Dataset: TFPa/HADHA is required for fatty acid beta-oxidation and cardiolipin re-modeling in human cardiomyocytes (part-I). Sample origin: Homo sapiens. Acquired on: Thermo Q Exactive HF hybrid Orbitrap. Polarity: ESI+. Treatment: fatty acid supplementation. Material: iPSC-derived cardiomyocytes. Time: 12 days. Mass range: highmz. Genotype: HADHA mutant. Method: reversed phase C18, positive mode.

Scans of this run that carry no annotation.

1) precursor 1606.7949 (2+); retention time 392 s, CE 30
86.0963	24
125.0000	5
146.9815	10
184.0733	100
304.1998	11
626.5837	9
652.5998	38
653.5980	20
750.5750	10
776.5932	25
777.5912	14
778.5980	3
809.6470	13
810.6469	3
813.6736	4
835.6630	35
836.6657	15
837.6577	3

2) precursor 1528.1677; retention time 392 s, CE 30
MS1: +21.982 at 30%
71.0857	4
81.0693	6
83.0853	4
95.0855	15
107.0853	6
119.4004	4
191.3668	4
304.1914	10
304.2312	11
339.2892	29
392.2898	6
496.3546	4
657.5815	100
712.7781	5
781.2889	4
875.0424	5
1144.4789	4

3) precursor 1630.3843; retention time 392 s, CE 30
86.0964	12
124.9999	7
184.0733	100
185.0766	16
186.0773	8
652.5977	4
776.5847	3
814.6815	3
815.6805	3
835.6662	5

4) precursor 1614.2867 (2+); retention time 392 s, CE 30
86.0964	8
124.9998	4
184.0733	100
185.0770	15
186.0786	4
304.2203	4
814.6918	7

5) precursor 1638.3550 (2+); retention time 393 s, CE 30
86.0965	16
104.1069	8
146.9823	4
184.0733	100
185.0770	5
198.0888	5
304.2268	6
652.6003	14
653.6073	9
776.5948	14
777.5911	6
813.6793	6
835.6685	14
836.6669	8

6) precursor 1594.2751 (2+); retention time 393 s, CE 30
86.0964	8
184.0733	100
185.0775	3
304.2120	13
652.5990	4
776.5924	5
813.6802	8
814.6831	3
835.6646	11

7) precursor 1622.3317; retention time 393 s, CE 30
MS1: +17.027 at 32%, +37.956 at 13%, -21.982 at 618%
86.0964	37
146.4762	3
146.9816	16
184.0735	67
185.0775	4
304.1874	6
304.2285	9
626.5851	46
652.6004	53
653.6065	3
683.5950	4
712.7883	5
728.3571	3
750.5781	43
776.5920	50
777.5844	4
809.6501	77
835.6664	100
836.6513	6
880.6011	3
1358.7756	3

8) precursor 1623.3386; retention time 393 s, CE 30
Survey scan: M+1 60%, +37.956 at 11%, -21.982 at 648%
86.0964	100
100.6687	6
109.0682	5
137.1326	6
146.9815	49
184.0733	90
198.0890	10
199.2922	5
249.9329	6
304.1929	13
323.9548	6
326.9286	6
626.5826	61
627.5881	51
652.6011	93
653.6035	60
710.2313	6
750.5779	58
750.7134	8
751.5763	34
776.5844	47
777.5975	52
809.6555	52
810.6531	57
835.6694	77
836.6678	65
1373.7894	7
1391.5027	7

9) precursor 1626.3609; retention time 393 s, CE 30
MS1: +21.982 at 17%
86.0964	8
124.9998	5
184.0733	100
185.0768	6
813.6837	6
814.6874	6

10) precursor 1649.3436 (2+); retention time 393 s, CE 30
71.0729	4
72.5079	3
86.0964	36
92.8477	3
146.9817	25
184.0730	5
198.0890	6
304.2218	5
612.6074	4
652.5997	97
653.6030	70
776.5916	73
777.5955	57
835.6653	100
836.6688	81
837.6744	3
1649.3440	40

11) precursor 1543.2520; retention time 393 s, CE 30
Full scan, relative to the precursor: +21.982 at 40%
86.0964	6
125.0001	4
184.0733	100
185.0764	6
304.2030	3
813.6854	5
814.6876	6

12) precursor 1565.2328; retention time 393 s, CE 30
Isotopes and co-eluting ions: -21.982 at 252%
71.8866	4
72.5122	4
74.6308	4
83.3924	3
86.0962	16
92.8589	4
146.9813	15
184.0730	6
269.4744	4
304.2003	15
652.6011	70
710.2484	4
776.5922	53
835.6653	100

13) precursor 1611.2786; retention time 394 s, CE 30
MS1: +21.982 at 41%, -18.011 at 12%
86.0964	9
124.9999	4
184.0733	100
185.0767	6
813.6870	5
814.6861	5

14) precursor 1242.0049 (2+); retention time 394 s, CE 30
86.0964	22
92.8477	4
146.9817	15
304.2184	6
612.6031	4
652.5997	75
653.6031	25
776.5920	59
777.5955	24
835.6657	100
836.6681	38
1648.3131	4
1649.3275	7

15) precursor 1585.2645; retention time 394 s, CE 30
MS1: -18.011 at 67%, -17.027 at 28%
86.0963	6
184.0733	100
185.0765	7
304.2009	7
788.6593	3

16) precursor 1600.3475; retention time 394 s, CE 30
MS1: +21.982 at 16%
86.0964	8
124.9997	5
184.0732	100
185.0767	6
787.6683	3
813.6831	3

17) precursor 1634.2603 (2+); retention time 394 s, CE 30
86.0965	30
92.8480	4
146.9819	18
184.0733	51
304.1894	8
304.2303	5
652.5994	76
653.6032	60
712.8774	3
776.5945	50
777.5969	43
835.6671	100
836.6688	97

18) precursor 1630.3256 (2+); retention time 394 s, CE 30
86.0964	9
124.9999	5
184.0733	100
185.0767	11
186.0777	3
813.6788	4
814.6841	4
1630.3396	11

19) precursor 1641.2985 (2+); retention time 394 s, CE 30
86.0964	21
124.9997	4
146.9816	4
184.0732	100
304.2289	5
652.5997	46
653.6045	9
776.5934	38
777.5917	8
813.6801	3
835.6655	51
836.6766	11
842.5629	7
843.5643	4

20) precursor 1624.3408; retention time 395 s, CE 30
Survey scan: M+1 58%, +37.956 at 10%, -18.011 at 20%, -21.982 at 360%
71.0729	9
86.0966	77
90.4155	6
104.1073	10
125.0004	6
146.9816	52
184.0733	100
198.0897	7
304.1838	7
304.2204	23
626.5820	47
627.5849	50
628.5887	13
652.6003	64
653.6036	60
654.6075	12
710.0161	7
750.5739	29
751.5779	35
776.5875	30
777.5973	35
778.6004	22
809.6519	39
810.6543	48
811.6487	27
835.6698	40
836.6695	62
837.6633	32

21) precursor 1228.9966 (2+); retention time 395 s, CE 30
71.0727	3
86.0965	42
146.9816	30
184.0722	3
304.2095	14
612.6005	4
626.5839	48
627.5900	14
652.5995	100
653.6017	35
654.6044	3
750.5755	38
751.5739	11
776.5914	71
777.5944	30
809.6509	53
810.6558	22
835.6647	96
836.6666	40
1623.3213	3

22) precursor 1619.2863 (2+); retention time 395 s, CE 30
86.0964	11
184.0733	100
304.1983	5
652.5969	11
679.5582	3
776.5965	6
777.5854	3
813.6889	17
820.5710	10
821.5753	9
835.6678	13
836.6566	8

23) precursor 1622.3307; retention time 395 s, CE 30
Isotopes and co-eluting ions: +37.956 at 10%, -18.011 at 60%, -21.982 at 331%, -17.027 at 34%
86.0965	45
92.8484	3
146.9818	25
184.0731	55
198.0893	6
304.2238	15
626.5848	61
652.5991	76
653.6028	3
750.5729	55
776.5898	54
809.6490	99
835.6644	100
836.6636	3

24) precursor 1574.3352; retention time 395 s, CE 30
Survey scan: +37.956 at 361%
86.0965	13
124.9996	7
184.0733	100
304.2096	8
787.6712	10

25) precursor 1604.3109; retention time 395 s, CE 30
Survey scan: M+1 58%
86.0965	9
124.9999	5
184.0733	100
185.0771	10
304.1986	4
1604.3019	7

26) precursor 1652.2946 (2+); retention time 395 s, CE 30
72.0812	4
86.0963	44
108.8904	4
146.9819	29
182.8027	4
184.0737	51
195.8970	4
212.7095	4
304.2271	13
626.5795	5
627.5875	5
634.5880	4
652.6009	100
653.6017	46
654.5995	20
750.5717	4
776.5940	65
777.5938	37
778.5951	6
779.5768	4
809.6453	4
835.6659	81
836.6679	40
837.6791	11
838.6328	17
839.6413	8
1013.4566	4
1652.3090	23

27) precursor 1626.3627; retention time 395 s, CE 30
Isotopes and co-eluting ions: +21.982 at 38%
86.0964	10
124.9999	5
184.0733	100
185.0768	5
813.6832	6
814.6875	6

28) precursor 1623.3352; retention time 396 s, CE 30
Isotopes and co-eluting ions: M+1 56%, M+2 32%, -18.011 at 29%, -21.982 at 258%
71.0728	6
86.0963	54
146.0718	4
146.9818	51
162.4295	4
181.4658	4
184.0734	45
198.0894	6
218.2466	4
304.1910	10
304.2312	9
626.5845	59
627.5856	50
652.5987	77
653.6057	61
710.2515	5
750.5760	51
751.5825	29
776.5919	44
777.5920	39
809.6491	80
810.6538	73
835.6672	100
836.6702	90
1161.9150	5

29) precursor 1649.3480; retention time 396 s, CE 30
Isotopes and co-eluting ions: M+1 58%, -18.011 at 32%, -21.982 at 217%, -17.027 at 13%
86.0964	30
146.9816	15
184.0731	6
198.0885	7
304.2137	8
652.6000	74
653.6033	54
776.5914	54
777.5953	43
835.6664	100
836.6697	91
1649.3442	16

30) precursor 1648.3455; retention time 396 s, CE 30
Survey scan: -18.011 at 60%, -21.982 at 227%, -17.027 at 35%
86.0964	21
146.9815	15
184.0739	4
198.0885	4
304.2045	5
612.6028	4
652.5998	81
776.5941	50
835.6662	100

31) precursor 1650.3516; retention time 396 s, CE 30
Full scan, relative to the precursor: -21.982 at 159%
71.0728	3
86.0966	31
90.1141	4
146.9820	29
184.0738	7
198.0893	4
304.1612	3
304.2087	22
652.5974	61
653.6034	61
654.6019	21
712.6909	5
776.5938	42
777.5968	53
778.5921	14
782.5372	4
802.0290	3
835.6683	76
836.6700	100
837.6738	42

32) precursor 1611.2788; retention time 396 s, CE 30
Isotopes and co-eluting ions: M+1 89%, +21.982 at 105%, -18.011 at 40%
86.0965	11
184.0734	100
185.0757	3
304.2065	10
809.6523	3
813.6735	3
835.6791	3

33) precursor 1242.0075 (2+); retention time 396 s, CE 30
76.2356	3
81.8598	3
86.0965	37
100.2511	3
137.2648	4
146.9818	23
304.2262	13
466.7118	3
626.5776	5
652.6003	94
653.6017	32
776.5911	64
777.5917	25
809.6484	5
831.5897	4
835.6649	100
836.6646	37
1648.3268	4
1911.7427	3

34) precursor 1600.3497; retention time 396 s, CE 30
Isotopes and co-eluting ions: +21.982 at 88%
86.0965	11
124.9999	6
184.0734	100
304.2140	7

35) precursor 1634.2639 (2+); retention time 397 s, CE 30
73.0144	14
74.8636	11
81.3498	10
86.0966	43
160.0305	11
184.0737	100
274.3821	12
301.9488	11
304.2216	55
311.9270	11
418.8560	13
626.5846	17
652.5980	82
653.6035	57
701.5346	11
710.2242	15
776.5875	57
777.5891	45
809.6428	15
835.6547	78
836.6651	74
1412.5690	18

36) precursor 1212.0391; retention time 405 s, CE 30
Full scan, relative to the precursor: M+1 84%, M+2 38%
617.5110	100

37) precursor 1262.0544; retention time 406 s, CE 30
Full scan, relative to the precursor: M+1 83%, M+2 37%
304.1902	5
304.2296	4
617.5089	8
667.5266	100
710.0540	3

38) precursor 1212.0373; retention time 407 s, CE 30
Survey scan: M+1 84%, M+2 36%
617.5109	100

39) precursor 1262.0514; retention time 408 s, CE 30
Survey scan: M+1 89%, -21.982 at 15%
304.2118	12
617.5094	12
667.5272	100

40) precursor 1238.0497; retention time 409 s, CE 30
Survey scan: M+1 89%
304.2159	14
616.5620	5
617.5058	49
643.5263	100
710.5770	3
716.9214	3

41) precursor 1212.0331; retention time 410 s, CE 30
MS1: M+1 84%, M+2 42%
304.1894	6
304.2292	8
616.5598	25
617.5031	100
712.8349	4

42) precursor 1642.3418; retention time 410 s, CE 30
304.2116	8
832.6625	89
833.6656	100

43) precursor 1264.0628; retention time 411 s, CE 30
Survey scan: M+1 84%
304.2241	10
642.5786	5
643.5244	100

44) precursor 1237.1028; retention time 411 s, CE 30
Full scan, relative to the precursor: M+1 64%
304.2019	9
616.5629	100
642.5760	8
643.5262	14

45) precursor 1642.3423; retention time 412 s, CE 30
81.6834	3
81.8870	3
301.1607	4
304.1960	7
376.0988	3
832.6620	100
833.6679	99

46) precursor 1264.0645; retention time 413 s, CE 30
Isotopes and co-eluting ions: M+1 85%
83.0538	4
304.2041	18
328.0295	4
448.2788	5
643.5237	100
708.5034	4
710.0167	6

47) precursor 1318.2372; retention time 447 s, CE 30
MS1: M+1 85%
670.6108	100

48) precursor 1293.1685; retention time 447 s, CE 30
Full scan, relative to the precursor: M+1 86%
304.2216	5
670.6105	100

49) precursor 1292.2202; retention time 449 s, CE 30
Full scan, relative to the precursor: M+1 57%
304.1969	6
644.5944	57
670.6100	100

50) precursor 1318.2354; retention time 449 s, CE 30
670.6102	100

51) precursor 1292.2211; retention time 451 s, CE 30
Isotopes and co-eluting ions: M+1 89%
304.2259	4
644.5938	48
670.6111	100
